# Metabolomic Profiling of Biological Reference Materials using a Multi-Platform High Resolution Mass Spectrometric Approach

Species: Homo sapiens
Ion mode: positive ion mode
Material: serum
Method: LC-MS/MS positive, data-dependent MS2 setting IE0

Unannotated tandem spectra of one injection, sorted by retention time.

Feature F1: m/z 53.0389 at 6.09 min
dominant (>50%): 53.039
minor (4-15%): 51.023
trace (<4%): 50.015

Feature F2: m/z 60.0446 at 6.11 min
dominant (>50%): 60.045, 60.053
major (15-50%): 60.081

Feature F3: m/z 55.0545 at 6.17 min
dominant (>50%): 55.055
major (15-50%): 53.003, 53.039

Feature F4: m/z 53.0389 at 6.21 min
dominant (>50%): 53.039
minor (4-15%): 51.023
trace (<4%): 50.015

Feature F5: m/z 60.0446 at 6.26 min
dominant (>50%): 60.045
trace (<4%): 54.006, 56.077

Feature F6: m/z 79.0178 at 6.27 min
dominant (>50%): 56.965
major (15-50%): 53.003, 67.510, 76.515
minor (4-15%): 52.031, 53.039, 55.018
trace (<4%): 58.505, 79.021

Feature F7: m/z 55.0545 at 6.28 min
dominant (>50%): 55.055
major (15-50%): 53.003, 53.039
trace (<4%): 51.023

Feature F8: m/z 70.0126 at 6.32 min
dominant (>50%): 56.965
major (15-50%): 67.510

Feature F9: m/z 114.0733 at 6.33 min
dominant (>50%): 72.937, 90.948
major (15-50%): 91.057, 108.958
minor (4-15%): 72.081, 73.047

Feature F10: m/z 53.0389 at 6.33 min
dominant (>50%): 53.039
minor (4-15%): 51.023
trace (<4%): 50.015

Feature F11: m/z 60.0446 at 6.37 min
dominant (>50%): 60.045
major (15-50%): 60.053, 60.081

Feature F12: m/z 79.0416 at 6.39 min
dominant (>50%): 56.965, 79.042
major (15-50%): 53.003, 67.510, 76.515
minor (4-15%): 52.031, 55.018
trace (<4%): 53.039, 58.505
